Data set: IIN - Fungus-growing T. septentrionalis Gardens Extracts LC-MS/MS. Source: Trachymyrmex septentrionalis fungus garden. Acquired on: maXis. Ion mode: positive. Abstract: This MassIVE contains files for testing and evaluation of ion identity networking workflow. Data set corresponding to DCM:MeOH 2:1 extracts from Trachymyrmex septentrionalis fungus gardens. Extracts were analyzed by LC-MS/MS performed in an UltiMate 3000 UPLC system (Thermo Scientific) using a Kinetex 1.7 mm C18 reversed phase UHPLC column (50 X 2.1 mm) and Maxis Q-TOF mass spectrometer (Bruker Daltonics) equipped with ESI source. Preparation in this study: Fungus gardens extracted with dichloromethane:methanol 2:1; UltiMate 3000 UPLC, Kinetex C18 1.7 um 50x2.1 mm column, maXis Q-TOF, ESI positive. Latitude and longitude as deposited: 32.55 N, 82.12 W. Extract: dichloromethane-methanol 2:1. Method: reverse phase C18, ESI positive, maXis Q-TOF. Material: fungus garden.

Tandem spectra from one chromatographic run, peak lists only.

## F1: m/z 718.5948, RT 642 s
[203.0078,5], [243.1751,6], [321.1667,5], [352.2393,6], [392.1669,6], [489.2037,5], [547.4327,6], [715.4194,6], [716.5812,7], [718.5900,100]

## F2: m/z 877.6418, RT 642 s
[534.2587,16], [535.2526,14], [593.2752,39], [594.2729,93], [595.2709,71], [596.2786,22], [873.5820,38], [874.5593,17], [875.6406,13], [877.6440,100]

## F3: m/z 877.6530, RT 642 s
[535.2760,10], [593.2615,19], [594.2726,37], [595.2661,40], [596.2913,30], [873.4837,10], [873.5717,27], [874.5901,28], [875.6481,26], [877.6431,100]

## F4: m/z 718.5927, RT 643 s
[148.0443,5], [201.1258,4], [245.2211,4], [277.2090,5], [381.2499,4], [470.2359,4], [578.4537,4], [685.5828,5], [716.5845,8], [718.5939,100]

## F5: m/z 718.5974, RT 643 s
[101.0668,8], [115.9566,6], [269.1306,7], [270.1636,6], [296.2554,7], [313.2452,8], [380.2210,7], [585.4493,6], [702.5690,6], [718.5936,100]

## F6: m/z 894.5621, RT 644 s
[539.2426,100], [539.3356,3], [540.2479,34], [541.2271,5], [541.2515,4], [583.2351,6], [614.2447,4], [615.2578,25], [616.2673,14], [894.5643,19]

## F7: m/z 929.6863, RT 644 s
[649.1883,17], [735.5439,10], [805.5887,100], [806.5833,17], [843.5959,15], [926.6564,20], [926.6933,17], [927.5585,12], [927.7200,20], [929.6892,63]

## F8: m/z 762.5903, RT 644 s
[115.9621,16], [135.1162,15], [184.0764,29], [420.2775,14], [435.3283,14], [531.3884,14], [606.4797,36], [650.4728,37], [651.4327,16], [762.5945,100]

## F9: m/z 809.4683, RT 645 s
[203.1361,35], [217.1068,48], [231.1839,43], [321.0996,39], [392.2419,33], [505.2513,35], [805.6102,85], [806.5771,65], [806.6184,65], [807.6279,100]

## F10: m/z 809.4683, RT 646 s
[149.1273,3], [202.1361,3], [210.1116,3], [262.0903,3], [403.2743,3], [466.3051,3], [805.6119,15], [806.6122,17], [807.6342,15], [809.4691,100]

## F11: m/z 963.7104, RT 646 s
[319.2243,10], [539.2501,15], [540.2416,9], [638.2704,9], [893.5618,12], [893.7285,12], [894.5694,9], [959.7004,15], [961.7120,29], [963.7205,100]

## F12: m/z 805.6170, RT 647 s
[146.9853,5], [161.0514,4], [223.0657,4], [248.1834,4], [497.3417,4], [516.3716,4], [587.4707,4], [683.4092,4], [724.3551,4], [805.6089,100]

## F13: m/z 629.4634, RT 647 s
[95.0464,17], [109.0991,20], [173.1305,19], [201.1608,17], [233.0817,20], [433.2503,36], [489.3133,27], [490.2983,20], [626.5367,24], [629.4668,100]

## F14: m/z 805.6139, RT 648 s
[190.0012,4], [195.0605,5], [215.0424,4], [233.0186,3], [261.1402,4], [440.2776,3], [441.3448,3], [683.4244,6], [802.6367,3], [805.6180,100]

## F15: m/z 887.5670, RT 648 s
[261.2114,11], [283.0064,13], [518.2143,14], [592.2716,14], [593.2670,29], [593.3073,17], [609.2545,11], [884.6760,14], [885.5909,12], [887.5648,100]

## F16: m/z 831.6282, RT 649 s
[557.2819,5], [583.2933,5], [683.4220,8], [684.4272,4], [787.4817,12], [828.4572,6], [829.4700,4], [829.6110,5], [829.6948,5], [831.6350,100]

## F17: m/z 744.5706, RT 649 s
[248.0474,2], [317.2148,5], [550.3622,2], [676.5831,100], [677.5883,54], [678.5900,10], [679.6095,2], [698.5773,4], [699.5820,4], [742.5928,4]

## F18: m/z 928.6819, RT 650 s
[628.2693,8], [629.2790,8], [805.6000,16], [862.6771,8], [868.6850,10], [925.5535,27], [925.7160,27], [926.5651,27], [926.6998,40], [928.6884,100]

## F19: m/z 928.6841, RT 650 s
[362.1635,9], [683.2975,13], [684.2904,7], [868.6780,9], [924.7081,6], [925.5338,21], [925.7048,22], [926.5422,21], [926.7078,20], [928.6836,100]

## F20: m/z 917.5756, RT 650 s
[503.2422,19], [565.2433,35], [579.2678,57], [607.2516,32], [608.2793,29], [639.2863,100], [640.2788,26], [799.5546,21], [885.5403,25], [917.5746,99]

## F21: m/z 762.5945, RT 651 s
[135.1290,10], [192.0058,11], [365.1969,10], [408.1441,10], [492.3362,13], [538.3457,12], [604.4468,13], [650.4627,26], [760.5828,10], [762.5948,100]

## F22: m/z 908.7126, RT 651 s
[576.2694,72], [663.3107,53], [779.5868,81], [781.6069,69], [782.6035,47], [822.6318,45], [889.6923,54], [904.5722,56], [905.5502,43], [908.7025,100]

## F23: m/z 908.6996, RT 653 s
[521.2426,46], [662.2987,54], [663.3139,45], [779.5924,41], [780.5792,51], [780.6118,43], [781.6011,51], [904.5515,43], [905.5604,37], [908.7006,100]

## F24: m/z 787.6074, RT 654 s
[107.9693,3], [137.1287,3], [212.1445,3], [229.1929,3], [315.2465,3], [709.4156,3], [719.5684,3], [720.6342,4], [785.6581,5], [787.6073,100]

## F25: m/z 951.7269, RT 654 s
[163.1053,19], [362.1581,34], [601.1545,98], [603.1378,22], [617.1603,22], [677.1706,70], [678.1810,24], [948.5591,20], [949.6879,48], [951.7148,100]

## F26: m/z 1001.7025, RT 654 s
[217.1032,23], [245.1508,23], [325.2097,38], [477.3181,22], [585.2796,26], [653.4849,32], [805.6014,24], [933.7236,100], [934.7369,72], [935.7233,38]

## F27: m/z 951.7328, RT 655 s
[362.1624,35], [517.2663,20], [601.1544,87], [602.1542,37], [603.1201,21], [645.1396,35], [677.1638,85], [678.1672,23], [949.7020,54], [951.7319,100]

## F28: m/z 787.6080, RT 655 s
[124.0839,2], [401.2565,1], [424.2271,2], [569.3602,1], [720.5653,2], [720.6187,7], [721.6155,5], [722.5824,2], [769.5294,1], [787.6107,100]

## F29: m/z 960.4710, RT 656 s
[603.1483,100], [604.1489,43], [605.1547,83], [678.1862,42], [679.1781,69], [680.1752,45], [681.1714,59], [957.4807,40], [958.5034,35], [960.4640,37]

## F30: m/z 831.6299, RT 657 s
[110.9001,8], [267.0865,10], [285.0943,9], [827.4529,8], [828.4468,18], [828.5601,10], [828.6343,9], [829.4631,11], [829.6016,11], [831.6373,100]

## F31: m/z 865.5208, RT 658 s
[176.0702,13], [337.1428,18], [544.2542,13], [587.2238,100], [588.2343,42], [589.2300,40], [862.6566,12], [863.5803,16], [863.6451,49], [865.5285,53]

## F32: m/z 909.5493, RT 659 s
[539.2440,16], [540.2585,4], [587.2291,9], [780.6099,6], [821.6378,9], [822.6238,6], [905.6706,5], [906.6854,7], [907.7076,26], [909.5555,100]

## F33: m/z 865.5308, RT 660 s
[201.1177,9], [296.2638,9], [587.2198,100], [588.2275,50], [605.2509,9], [607.2388,12], [794.5952,9], [863.5823,16], [863.6340,22], [865.5186,26]

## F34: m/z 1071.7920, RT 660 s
[117.0922,55], [247.1463,58], [251.1231,50], [748.6704,53], [909.5522,66], [933.7234,94], [934.7469,100], [1066.9227,61], [1068.7421,89], [1069.7856,94]

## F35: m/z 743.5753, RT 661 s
[137.1339,29], [142.0777,26], [195.0071,43], [319.2611,32], [353.3654,31], [408.2677,29], [633.4366,100], [677.5872,36], [699.4413,28], [700.4792,32]

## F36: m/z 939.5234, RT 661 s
[491.2496,20], [535.2373,100], [536.2374,27], [617.2371,22], [661.2316,29], [813.5376,76], [814.5339,50], [835.5147,33], [935.7143,20], [939.5308,45]

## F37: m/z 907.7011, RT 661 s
[592.2631,29], [597.4883,21], [821.6215,45], [822.6263,19], [861.6526,36], [862.6533,38], [889.6768,17], [904.5551,22], [905.6730,20], [907.6993,100]

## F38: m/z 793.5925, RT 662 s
[220.0317,25], [513.3510,100], [514.3612,28], [515.3743,42], [622.4972,28], [789.6429,32], [790.5356,26], [791.5734,31], [791.6168,41], [791.6434,37]

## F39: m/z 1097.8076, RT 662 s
[119.0850,5], [309.2795,9], [310.2785,5], [465.3170,5], [814.7141,4], [924.6223,4], [936.7462,5], [961.5005,5], [1094.8607,6], [1097.8102,100]

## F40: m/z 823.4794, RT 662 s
[95.0832,5], [108.0856,6], [226.1765,5], [231.1121,7], [262.2480,6], [304.1225,5], [518.3289,5], [820.6215,8], [821.6135,8], [823.4868,100]

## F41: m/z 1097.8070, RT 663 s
[309.2717,10], [311.2864,4], [353.3047,4], [503.2034,4], [751.5649,4], [928.7347,4], [933.6940,5], [1029.7421,5], [1095.7606,4], [1097.8063,100]

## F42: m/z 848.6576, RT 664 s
[124.0910,4], [214.1265,4], [504.2531,5], [566.2401,4], [567.2463,4], [675.4958,4], [763.5417,4], [845.6261,5], [846.6487,16], [848.6636,100]

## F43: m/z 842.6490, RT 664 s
[121.1022,4], [503.2588,6], [565.2526,11], [566.2477,6], [616.3713,3], [708.6093,3], [730.5245,7], [840.4779,7], [840.6251,17], [842.6473,100]

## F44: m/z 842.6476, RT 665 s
[217.0951,4], [327.7218,5], [401.3047,5], [565.2431,14], [566.2430,5], [729.5151,5], [730.5128,9], [840.6232,7], [840.6596,12], [842.6497,100]

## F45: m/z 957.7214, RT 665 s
[95.0998,8], [229.0838,8], [319.2307,8], [412.2253,10], [523.4654,8], [653.4784,8], [953.7307,8], [955.5603,11], [955.7422,15], [957.7267,100]

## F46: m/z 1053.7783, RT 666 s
[309.2881,5], [310.2810,3], [328.1715,1], [342.1824,1], [467.1805,2], [848.6459,2], [985.7271,2], [1049.5557,1], [1050.7089,2], [1053.7767,100]

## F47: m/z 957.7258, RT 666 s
[283.2632,23], [294.1120,24], [337.1706,30], [411.3969,20], [561.1765,22], [677.1727,24], [954.7211,42], [955.5615,21], [955.7567,24], [957.7246,100]

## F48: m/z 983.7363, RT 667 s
[121.0978,3], [203.0241,3], [283.2611,3], [287.1224,3], [309.2812,5], [745.8942,3], [917.7064,4], [979.7695,3], [981.7296,4], [983.7386,100]

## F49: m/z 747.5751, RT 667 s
[141.0622,3], [351.2124,5], [633.4299,5], [635.4489,14], [636.4358,3], [744.5870,8], [745.4682,5], [745.5529,17], [745.5909,12], [747.5694,100]

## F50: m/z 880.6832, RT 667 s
[450.2901,10], [520.2956,10], [575.4992,13], [605.1931,15], [747.5682,15], [876.9268,11], [877.6647,12], [877.7400,11], [879.0925,11], [880.6786,100]

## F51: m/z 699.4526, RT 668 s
[196.1122,9], [263.2415,8], [307.1387,8], [447.3657,9], [464.3784,8], [515.1393,8], [655.5562,8], [697.4240,10], [697.5709,9], [699.4526,100]

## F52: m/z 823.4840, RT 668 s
[175.0358,11], [217.0962,11], [690.6161,13], [739.0420,11], [783.4716,12], [784.4432,12], [784.5013,13], [820.6201,18], [821.6295,19], [823.4894,100]

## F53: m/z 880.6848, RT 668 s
[124.0918,8], [159.1118,9], [202.1718,9], [217.0998,9], [218.1128,12], [241.0709,8], [281.1315,8], [293.1876,11], [743.5874,9], [880.6766,100]

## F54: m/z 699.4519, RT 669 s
[165.1090,9], [203.0146,11], [211.1392,9], [264.2400,9], [331.1892,9], [569.9856,10], [641.5879,11], [696.5538,12], [697.4553,8], [699.4530,100]

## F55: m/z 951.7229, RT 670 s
[675.1570,41], [821.5968,66], [821.6678,33], [822.5961,44], [863.6349,59], [885.6414,32], [933.7271,38], [948.7023,40], [949.7069,63], [951.7219,100]

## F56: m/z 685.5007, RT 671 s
[109.0991,9], [188.2339,9], [233.1274,8], [264.2487,10], [506.3422,8], [617.5137,100], [618.5156,26], [619.5165,10], [682.2070,8], [682.5683,8]

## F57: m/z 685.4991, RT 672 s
[206.0840,11], [323.1245,8], [429.2647,7], [505.3464,12], [617.4105,7], [617.4481,11], [617.4966,100], [618.5104,33], [622.3835,7], [671.1330,11]

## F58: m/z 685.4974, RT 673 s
[124.1024,8], [133.9776,12], [317.1579,10], [338.3572,8], [505.3467,13], [617.4145,8], [617.5008,100], [618.4950,20], [619.5266,12], [662.1082,13]

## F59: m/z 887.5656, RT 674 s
[473.2313,8], [515.2398,25], [575.2628,67], [576.2656,30], [593.2816,9], [869.5601,8], [884.5730,8], [885.5473,100], [885.6483,13], [887.5606,79]

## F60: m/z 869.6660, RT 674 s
[237.1687,4], [284.2702,4], [311.1238,4], [593.2754,5], [594.2704,5], [631.4739,3], [866.6453,4], [867.6160,5], [867.6782,5], [869.6644,100]

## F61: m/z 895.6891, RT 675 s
[217.1061,3], [283.2624,3], [309.2777,3], [419.3231,2], [539.2502,3], [540.2399,3], [639.4880,3], [892.7207,5], [893.6565,23], [895.6889,100]

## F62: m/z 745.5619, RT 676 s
[133.1204,10], [194.9980,9], [319.2273,9], [351.2110,9], [403.3204,9], [521.3129,15], [633.4337,38], [634.4395,16], [674.5756,16], [745.5573,100]

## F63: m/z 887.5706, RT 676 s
[309.2794,16], [459.2090,9], [515.2405,20], [575.2670,67], [576.2726,27], [825.5369,8], [884.7043,8], [885.5548,59], [885.6777,8], [887.5707,100]

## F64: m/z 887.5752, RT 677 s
[283.2633,15], [309.2786,19], [515.2374,39], [516.2445,21], [575.2618,89], [576.2620,27], [825.5527,14], [885.5539,58], [885.6402,20], [887.5620,100]

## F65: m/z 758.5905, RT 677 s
[184.0721,6], [299.2054,4], [576.4397,4], [690.6070,100], [691.6124,48], [692.6218,11], [693.5845,7], [712.6020,5], [755.5630,4], [758.5994,6]

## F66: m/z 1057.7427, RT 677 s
[319.2192,5], [575.2614,4], [779.4877,5], [780.4849,5], [802.6582,4], [919.7046,4], [1001.9954,4], [1053.7722,5], [1055.7961,7], [1057.7394,100]

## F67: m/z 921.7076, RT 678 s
[309.2770,8], [310.2879,6], [319.2232,6], [645.2380,7], [646.2491,5], [797.6210,7], [917.7271,15], [918.7313,22], [919.7385,12], [921.7072,100]

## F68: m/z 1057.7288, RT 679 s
[207.0886,72], [335.2642,81], [680.4932,78], [779.5033,100], [780.5167,78], [899.4479,67], [918.7196,74], [1054.7332,87], [1054.8273,75], [1055.7925,88]

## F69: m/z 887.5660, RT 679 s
[473.2324,20], [515.2402,73], [575.2603,100], [576.2747,49], [593.2625,17], [593.2939,23], [885.5670,30], [885.6574,23], [885.7134,22], [887.5733,73]

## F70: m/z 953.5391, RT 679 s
[587.2380,46], [615.2346,25], [643.1965,31], [675.2407,100], [676.2516,72], [823.6187,24], [949.7429,28], [950.7338,46], [951.7346,44], [953.5408,97]

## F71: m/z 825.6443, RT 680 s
[156.0725,5], [222.1580,5], [335.2239,5], [559.4037,4], [638.3404,5], [690.6095,21], [691.6000,15], [781.6436,5], [822.5695,4], [825.6461,100]

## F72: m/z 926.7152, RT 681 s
[645.2308,66], [646.2367,40], [647.2369,16], [797.5788,18], [921.7004,19], [922.7011,100], [923.5318,24], [923.7015,83], [924.5394,20], [924.7091,30]

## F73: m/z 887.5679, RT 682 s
[515.2352,13], [531.2388,13], [560.4438,9], [575.2658,32], [593.2667,13], [609.2695,26], [827.5740,8], [885.5533,30], [885.6959,10], [887.5713,100]

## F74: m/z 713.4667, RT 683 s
[120.9660,13], [161.1308,13], [253.1166,14], [317.2094,24], [318.2144,15], [643.5225,75], [644.5297,19], [711.3102,15], [711.4486,25], [713.4642,100]

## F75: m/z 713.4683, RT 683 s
[317.2123,24], [437.2012,6], [643.5375,50], [644.5267,9], [644.5448,11], [645.5449,6], [671.5246,6], [711.3718,7], [711.4523,12], [713.4703,100]

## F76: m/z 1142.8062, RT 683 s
[249.0658,15], [351.3108,13], [368.2193,13], [377.2193,16], [448.2183,17], [533.3630,13], [678.7768,15], [1084.7579,15], [1140.7429,19], [1142.7955,100]

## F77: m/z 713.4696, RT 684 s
[162.9694,6], [244.1680,6], [246.1043,6], [317.2097,11], [643.5287,35], [644.5333,15], [645.5735,8], [646.5267,9], [710.3746,8], [713.4690,100]

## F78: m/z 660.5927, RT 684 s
[215.1679,5], [233.0343,6], [254.2476,6], [283.1955,5], [377.2943,5], [379.2838,5], [591.4935,5], [621.5939,9], [622.0583,7], [660.5938,100]

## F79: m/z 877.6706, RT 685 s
[146.9783,1], [147.1166,1], [271.1342,1], [309.2797,2], [310.2707,1], [535.2341,1], [743.5900,1], [806.6366,1], [862.6906,1], [877.6675,100]

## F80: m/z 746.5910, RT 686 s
[149.1343,5], [307.0685,5], [319.2233,5], [353.2036,4], [678.5986,100], [679.6014,50], [680.6198,12], [700.5652,5], [700.5952,5], [743.5757,10]

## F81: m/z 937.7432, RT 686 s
[527.3554,23], [637.4888,24], [765.5696,28], [766.6204,23], [807.6017,24], [808.5925,24], [933.7162,41], [934.7144,54], [935.7319,100], [937.7427,49]

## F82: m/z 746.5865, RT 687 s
[139.0395,5], [195.0022,6], [282.0779,6], [678.6013,100], [679.6010,46], [680.5953,7], [700.5881,6], [743.5705,7], [744.5152,5], [744.6036,11]

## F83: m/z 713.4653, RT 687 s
[95.0568,9], [263.2796,10], [280.2516,9], [284.3071,12], [317.2079,9], [331.1910,8], [643.5240,18], [644.5328,8], [711.4480,15], [713.4700,100]

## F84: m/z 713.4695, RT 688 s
[147.1145,5], [246.0936,6], [253.2562,6], [262.2514,5], [318.2186,9], [628.3446,5], [643.5183,10], [644.5307,7], [711.4647,8], [713.4670,100]

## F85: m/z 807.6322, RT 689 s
[120.0527,2], [129.1027,2], [399.2224,2], [500.3781,2], [725.4895,2], [741.6052,2], [803.4825,2], [805.5180,2], [805.6225,3], [807.6357,100]

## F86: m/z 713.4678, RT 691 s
[115.9641,4], [121.1004,4], [233.2316,3], [317.2084,7], [345.2518,3], [377.3215,4], [506.3220,3], [711.3790,4], [711.4511,7], [713.4727,100]

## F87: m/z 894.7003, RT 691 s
[554.4366,6], [555.3173,7], [595.4558,7], [597.4835,27], [614.4694,10], [619.4715,23], [636.4687,8], [891.6873,13], [892.6835,21], [894.6934,100]

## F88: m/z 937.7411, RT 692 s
[638.4722,16], [682.5164,32], [784.6232,13], [807.6205,41], [808.6139,17], [917.7227,15], [934.7222,29], [935.5733,17], [935.7274,100], [937.7452,76]

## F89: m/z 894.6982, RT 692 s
[121.0990,14], [467.2350,14], [595.4615,31], [597.4950,43], [598.4979,13], [617.4598,21], [619.4544,21], [891.6914,26], [892.7133,14], [894.6994,100]

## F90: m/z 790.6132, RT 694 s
[202.1055,4], [340.2767,3], [420.2737,19], [421.2671,6], [721.5621,3], [722.6239,100], [723.6260,53], [724.6175,6], [724.6537,7], [788.6202,3]

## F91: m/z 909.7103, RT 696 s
[217.1048,8], [335.2193,6], [553.2192,26], [554.2379,8], [613.4711,7], [631.2523,8], [653.4620,11], [823.6423,13], [907.5698,6], [909.7062,100]

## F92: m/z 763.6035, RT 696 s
[138.0966,4], [189.1078,4], [195.0046,5], [207.1347,6], [211.0709,4], [289.1571,5], [743.5850,4], [760.6042,7], [761.6125,7], [763.6091,100]

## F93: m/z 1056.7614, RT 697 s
[219.1352,8], [354.9954,8], [426.0813,11], [434.1883,14], [722.6334,17], [1001.7542,8], [1015.5383,8], [1054.2008,10], [1054.7321,16], [1056.7667,100]

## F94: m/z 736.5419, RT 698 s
[253.0243,14], [453.2192,14], [565.3477,38], [579.3611,22], [691.4863,100], [692.4866,47], [693.4875,14], [732.6432,13], [733.6296,14], [734.6432,19]

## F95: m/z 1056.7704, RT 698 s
[151.0288,13], [157.9456,9], [203.1256,9], [367.2251,10], [470.9738,8], [906.5739,9], [909.7015,12], [1052.7959,13], [1054.7592,11], [1056.7714,100]

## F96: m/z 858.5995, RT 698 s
[150.1352,8], [295.2099,8], [420.2507,7], [533.2491,9], [562.5005,8], [722.6296,100], [723.6347,27], [797.6516,8], [855.6247,16], [856.4625,13]

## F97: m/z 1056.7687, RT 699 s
[358.1061,15], [434.1937,16], [827.6912,12], [884.6226,13], [918.7797,13], [991.7328,17], [1053.7094,12], [1053.7821,15], [1054.7444,40], [1056.7749,100]

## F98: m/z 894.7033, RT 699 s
[597.4875,15], [619.4681,18], [637.4973,7], [720.5462,7], [722.6214,11], [723.6437,8], [891.6951,17], [892.6202,7], [892.7180,12], [894.7114,100]

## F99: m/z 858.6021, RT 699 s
[124.0884,21], [248.1539,18], [270.9893,18], [420.2760,26], [721.6189,17], [722.6273,100], [723.6375,52], [724.6600,19], [855.6672,18], [856.4828,23]

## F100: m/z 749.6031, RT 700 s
[353.2227,40], [354.2391,30], [452.3665,24], [453.2257,25], [691.4863,33], [705.4980,37], [709.3869,100], [746.6315,47], [747.6053,49], [749.6051,96]

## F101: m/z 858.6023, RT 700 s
[166.1019,22], [208.9118,16], [251.0999,17], [420.2685,16], [503.2246,20], [722.6247,100], [723.6262,54], [855.6463,36], [856.4734,21], [856.7059,18]

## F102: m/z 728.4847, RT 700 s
[165.0194,16], [333.2105,22], [499.2957,15], [724.6207,25], [725.4542,25], [725.5272,19], [725.6223,22], [726.4203,17], [726.4708,21], [728.4893,100]

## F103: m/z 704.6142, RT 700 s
[167.1243,10], [238.0371,8], [264.2596,11], [273.1218,10], [305.1877,8], [579.3633,13], [681.4617,14], [689.4519,10], [701.0989,11], [704.6141,100]

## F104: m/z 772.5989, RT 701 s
[151.1509,19], [199.1651,17], [405.1328,21], [704.6198,100], [705.6097,59], [706.6173,27], [728.4863,40], [729.4775,25], [769.5205,18], [772.5922,20]

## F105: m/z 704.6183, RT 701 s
[231.2142,6], [248.2449,5], [252.2576,5], [283.2750,8], [301.3066,5], [355.0530,5], [536.4833,5], [607.3770,7], [683.5679,5], [704.6095,100]

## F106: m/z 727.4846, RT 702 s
[135.1167,4], [309.2593,3], [661.5571,5], [723.6370,13], [724.4216,4], [724.5681,5], [724.6263,5], [725.1576,4], [725.4706,13], [727.4839,100]

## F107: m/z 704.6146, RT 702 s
[164.9168,5], [223.0594,6], [264.2672,6], [292.2610,7], [311.2911,5], [453.2137,8], [487.3096,6], [578.4932,6], [579.3867,5], [704.6235,100]

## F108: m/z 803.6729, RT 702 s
[129.9864,12], [155.1082,12], [282.1201,10], [437.3418,11], [545.4479,10], [713.5573,15], [734.6661,13], [800.6539,10], [801.5656,10], [803.6754,100]

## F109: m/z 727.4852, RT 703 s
[159.1200,3], [685.4144,3], [724.6402,4], [724.8218,3], [725.1310,3], [725.4163,3], [725.4662,11], [725.5795,3], [725.6287,3], [727.4808,100]

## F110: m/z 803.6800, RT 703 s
[108.0566,9], [123.1190,9], [265.0933,10], [451.3842,10], [623.5098,11], [713.4575,9], [734.6768,12], [735.6749,15], [736.6726,12], [803.6858,100]

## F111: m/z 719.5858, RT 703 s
[115.0725,12], [155.1033,12], [196.1452,13], [377.1778,10], [597.4821,17], [705.4470,11], [705.5145,15], [715.4582,14], [717.5923,11], [719.5814,100]

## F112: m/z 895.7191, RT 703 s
[167.1461,22], [201.1108,21], [364.1861,21], [540.2487,21], [597.5093,20], [891.7010,37], [892.7198,54], [893.7227,57], [894.0553,21], [895.7151,100]

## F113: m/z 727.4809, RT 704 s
[97.0690,3], [109.1007,2], [135.1420,2], [195.0695,3], [331.1725,2], [359.1718,3], [723.6296,2], [725.1582,2], [725.4561,13], [727.4798,100]

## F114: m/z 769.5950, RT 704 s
[195.0001,17], [195.0990,15], [405.1224,13], [514.3488,16], [587.3142,10], [597.4888,11], [704.6177,33], [727.4761,100], [728.4832,43], [769.5949,74]

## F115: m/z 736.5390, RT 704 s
[219.1102,16], [453.2217,22], [564.3173,16], [565.3505,60], [579.3716,41], [691.4825,100], [692.4907,51], [693.4637,21], [734.6245,28], [734.6707,45]

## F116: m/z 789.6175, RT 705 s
[120.9841,8], [146.9776,7], [184.0784,14], [420.2677,13], [531.5818,8], [718.5820,8], [722.6292,64], [723.6475,41], [785.6793,8], [789.6188,100]

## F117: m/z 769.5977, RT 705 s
[195.0033,8], [454.2241,9], [489.3809,11], [575.4916,11], [704.6209,25], [705.6258,10], [727.4799,100], [728.4830,53], [729.4850,24], [769.5917,52]

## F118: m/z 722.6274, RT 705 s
[191.1773,22], [286.1270,17], [411.3582,18], [579.3724,22], [603.5374,18], [685.4279,18], [706.5162,27], [719.5614,32], [720.5652,34], [722.6259,100]
